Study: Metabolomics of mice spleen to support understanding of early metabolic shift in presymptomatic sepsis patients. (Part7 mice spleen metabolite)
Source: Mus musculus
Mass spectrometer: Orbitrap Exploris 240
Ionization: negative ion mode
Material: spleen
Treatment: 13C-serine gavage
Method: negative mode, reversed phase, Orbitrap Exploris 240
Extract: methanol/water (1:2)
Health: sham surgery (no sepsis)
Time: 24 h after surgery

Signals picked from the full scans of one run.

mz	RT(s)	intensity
342.987	277	4.6e5
89.024	277	3.6e5
111.020	277	3.4e5
540.044	277	2.8e5
302.045	277	2.6e5
383.990	277	2.6e5
359.031	277	2.3e5
407.052	277	1.7e5
331.060	277	1.6e5
110.025	277	1.2e5
372.225	277	1.1e5
564.093	277	1.0e5
244.059	277	1.0e5
459.257	277	8.4e4
333.094	277	8.2e4
488.917	277	7.9e4
199.072	277	7.7e4
153.030	277	7.5e4
331.037	277	7.5e4
386.241	277	7.3e4
203.087	277	6.8e4
459.174	277	6.3e4
359.109	277	4.3e5
338.184	277	1.9e5
576.020	277	1.5e5
580.129	277	1.0e5
329.183	277	9.5e4
403.904	277	8.2e4
405.901	277	7.8e4
437.967	277	6.7e4
129.019	277	6.7e4
332.959	277	6.6e4
275.089	278	4.0e5
132.868	278	2.7e5
115.040	278	1.8e5
347.110	278	1.0e5
136.863	278	9.8e4
343.946	278	8.2e4
371.921	278	7.2e4
345.942	278	6.4e4
330.061	279	3.8e5
589.322	279	2.0e5
103.040	279	1.7e5
364.003	279	1.4e5
353.974	279	1.1e5
246.112	279	1.1e5
371.976	279	7.1e4
344.031	280	3.3e5
757.914	280	2.7e5
345.039	280	2.2e5
201.124	280	1.9e5
334.003	280	1.7e5
406.093	280	1.6e5
130.087	280	1.3e5
369.979	280	1.2e5
371.241	280	9.0e4
436.093	280	9.0e4
403.068	281	4.9e5
372.139	281	4.7e5
302.136	281	3.3e5
393.040	281	3.1e5
162.023	281	2.2e5
274.141	281	1.9e5
286.888	281	1.5e5
358.071	281	1.4e5
260.940	281	1.4e5
250.911	281	1.2e5
296.917	281	9.3e4
360.071	281	7.4e4
288.885	281	7.2e4
596.296	281	1.7e5
383.011	281	1.7e5
385.008	281	1.2e5
642.301	281	8.2e4
348.042	281	6.9e4
332.146	282	2.0e5
315.167	282	1.9e5
263.071	283	5.0e5
245.060	283	4.4e5
419.990	283	3.8e5
404.205	283	3.1e5
464.988	283	2.6e5
444.930	283	1.4e5
454.959	283	1.3e5
565.921	283	1.3e5
528.352	283	8.9e4
388.053	283	8.6e4
409.961	283	7.1e4
161.046	283	2.6e5
304.152	283	1.6e5
850.946	283	1.5e5
403.104	283	1.3e5
816.436	283	1.3e5
201.088	284	5.1e5
213.124	284	3.4e5
331.162	284	7.4e4
315.081	284	6.3e4
408.202	285	5.1e5
486.218	285	2.8e5
418.231	285	2.3e5
435.221	285	2.2e5
372.225	285	2.2e5
261.109	285	1.7e5
340.199	285	1.5e5
348.008	285	1.5e5
217.083	285	1.1e5
414.247	285	7.9e4
375.102	285	6.9e4
373.956	285	6.4e4
360.154	285	6.1e4
345.128	285	5.0e5
235.120	285	3.9e5
331.060	285	3.5e5
381.139	285	2.8e5
303.123	285	2.6e5
554.163	285	2.6e5
321.031	285	2.6e5
330.052	285	2.5e5
437.089	285	2.3e5
267.146	285	2.2e5
475.205	285	2.0e5
392.092	285	1.6e5
320.023	285	1.6e5
257.131	285	1.5e5
613.198	285	1.4e5
333.060	285	1.4e5
347.104	285	1.2e5
316.151	285	1.2e5
323.028	285	1.1e5
232.132	285	1.1e5
372.063	285	9.8e4
337.980	285	9.7e4
143.119	285	9.7e4
363.084	285	9.4e4
374.062	285	8.5e4
577.221	285	8.3e4
364.033	285	8.3e4
314.058	285	6.9e4
578.227	285	6.7e4
299.123	285	6.5e4
603.338	286	2.8e5
359.993	286	8.5e4
354.004	286	8.4e4
379.006	286	7.0e4
444.045	286	6.8e4
434.016	286	6.2e4
125.873	287	2.9e5
485.237	287	1.0e5
157.872	287	8.4e4
346.056	287	6.4e4
414.284	287	6.2e4
207.931	287	3.6e5
134.865	287	2.1e5
187.861	287	9.4e4
288.157	287	8.1e4
238.858	287	7.4e4
236.930	287	6.8e4
511.793	287	6.4e4
321.049	288	5.7e5
301.131	288	5.7e5
274.141	288	1.7e5
318.167	288	1.6e5
251.053	288	1.5e5
155.874	288	1.3e5
375.918	288	1.1e5
339.941	288	1.0e5
307.856	288	9.8e4
349.970	288	8.0e4
377.915	288	6.9e4
346.162	289	1.5e5
240.099	289	1.5e5
587.244	289	1.0e5
385.022	289	8.8e4
374.993	289	7.9e4
180.900	289	1.8e5
288.120	289	1.8e5
345.178	289	1.0e5
215.869	290	3.6e5
244.130	290	3.5e5
125.873	290	3.4e5
886.465	290	2.7e5
217.866	290	2.5e5
127.870	290	2.3e5
137.899	290	2.1e5
136.910	290	2.0e5
229.874	290	2.0e5
286.189	290	1.5e5
197.902	290	1.4e5
219.845	290	1.2e5
183.848	290	1.1e5
207.837	290	1.1e5
373.209	290	9.0e4
221.842	290	8.5e4
123.902	290	7.2e4
231.871	290	6.3e4
382.173	291	3.3e5
205.840	291	1.1e5
199.072	291	1.3e5
414.247	291	1.1e5
402.113	291	8.5e4
408.026	291	7.8e4
324.097	291	7.3e4
236.079	291	7.2e4
409.034	291	6.1e4
357.251	292	1.7e5
561.152	292	1.1e5
343.199	293	4.3e5
258.146	293	2.2e5
418.144	293	1.9e5
393.040	293	1.6e5
515.146	293	1.1e5
429.016	293	1.1e5
431.013	293	7.6e4
372.139	293	6.7e4
239.903	293	2.0e5
128.878	293	1.2e5
438.211	293	1.1e5
172.868	293	1.0e5
315.167	293	9.8e4
257.914	293	9.7e4
667.354	293	8.9e4
302.172	294	2.9e5
766.401	294	2.3e5
126.881	294	1.9e5
601.248	294	1.6e5
170.871	294	1.5e5
164.836	294	1.3e5
329.183	294	1.2e5
211.918	294	8.6e4
138.907	294	7.6e4
332.146	294	7.2e4
326.830	294	6.6e4
182.897	294	6.4e4
248.887	294	6.4e4
247.963	294	6.2e4
637.343	295	3.3e5
357.226	295	1.9e5
695.349	295	1.6e5
345.178	295	6.1e4
358.047	295	3.5e5
89.024	295	3.3e5
348.018	295	2.9e5
800.440	295	1.4e5
359.055	295	1.4e5
383.995	295	1.2e5
823.444	295	1.2e5
387.224	295	8.6e4
274.141	295	8.1e4
350.015	295	6.9e4
361.961	296	4.6e5
273.073	296	4.5e5
466.279	296	4.3e5
315.204	296	3.9e5
815.428	296	2.1e5
351.932	296	2.0e5
290.063	296	1.4e5
363.958	296	1.3e5
353.929	296	1.2e5
568.139	296	1.1e5
494.310	296	9.8e4
643.318	297	5.5e5
694.315	297	4.9e5
396.026	297	4.1e5
357.251	297	3.6e5
385.998	297	2.7e5
375.969	297	1.7e5
516.268	297	1.4e5
301.152	297	1.3e5
479.179	297	1.3e5
351.029	297	1.3e5
445.234	297	9.6e4
455.262	297	9.6e4
409.257	297	9.4e4
365.096	297	9.1e4
726.252	297	7.4e4
396.189	297	6.4e4
518.249	297	4.6e5
387.189	297	1.0e5
359.157	297	9.9e4
420.226	298	3.4e5
425.216	298	7.3e4
723.932	299	5.7e5
695.421	299	4.8e5
718.425	299	2.5e5
746.935	299	1.5e5
366.215	299	1.1e5
358.173	299	9.0e4
382.011	299	4.9e5
337.013	299	2.9e5
326.984	299	2.6e5
371.981	299	2.4e5
361.953	299	1.9e5
251.053	299	1.5e5
288.156	299	1.4e5
351.081	299	1.4e5
372.139	299	9.4e4
415.231	299	8.6e4
259.070	299	7.6e4
328.981	299	7.5e4
275.089	299	6.4e4
289.104	300	5.4e5
403.256	300	4.5e5
258.146	300	4.2e5
439.220	300	4.2e5
325.989	300	3.6e5
528.110	300	2.7e5
327.986	300	2.3e5
524.285	300	1.5e5
326.997	300	1.3e5
431.182	300	1.3e5
509.198	300	1.1e5
342.052	300	9.8e4
395.205	300	9.0e4
378.016	300	8.0e4
458.201	300	7.5e4
88.040	300	6.2e4
502.174	301	4.5e5
492.146	301	3.8e5
334.081	301	3.0e5
338.015	301	2.8e5
300.041	301	2.3e5
301.050	301	1.8e5
291.021	301	1.4e5
290.013	301	1.3e5
375.102	301	9.6e4
317.093	301	9.2e4
329.183	301	8.1e4
496.241	301	6.4e4
324.168	301	5.7e5
439.195	301	4.9e5
244.130	301	3.6e5
245.096	301	2.7e5
280.107	301	2.2e5
386.113	301	1.6e5
338.183	301	1.0e5
400.182	301	8.3e4
358.123	301	7.7e4
318.167	301	7.5e4
385.257	302	2.0e5
358.047	302	1.8e5
357.251	302	1.6e5
359.055	302	1.0e5
345.214	302	7.8e4
315.204	302	6.4e4
368.194	302	6.4e4
404.171	303	1.6e5
241.119	303	1.4e5
348.018	303	1.3e5
205.035	303	1.1e5
482.187	303	1.1e5
413.004	303	3.3e5
588.254	303	1.9e5
270.084	303	1.3e5
335.061	303	1.2e5
135.032	303	1.1e5
326.057	303	1.1e5
420.098	303	9.5e4
588.066	303	9.3e4
387.225	303	8.1e4
366.998	303	7.8e4
383.042	303	7.4e4
431.063	303	7.3e4
237.092	304	4.6e5
411.996	304	4.0e5
391.938	304	3.1e5
360.071	304	9.5e4
357.178	304	7.2e4
401.967	305	2.4e5
343.210	305	1.3e5
499.253	305	6.3e4
225.897	305	5.1e5
135.902	305	4.6e5
386.155	305	2.7e5
215.869	305	2.1e5
851.511	305	2.0e5
125.873	305	1.8e5
227.894	305	1.7e5
137.899	305	1.6e5
229.874	305	1.6e5
943.980	305	1.2e5
127.870	305	1.1e5
219.845	305	1.0e5
400.257	305	9.0e4
308.138	305	8.8e4
415.231	305	8.6e4
357.251	306	2.3e5
332.194	306	1.6e5
301.152	306	1.3e5
337.129	306	9.5e4
415.145	306	9.3e4
283.076	306	7.8e4
345.080	307	2.5e5
601.153	307	2.4e5
486.221	307	1.7e5
318.061	307	1.3e5
427.007	307	1.3e5
428.015	307	9.6e4
350.072	307	8.9e4
382.010	307	8.4e4
345.178	307	8.1e4
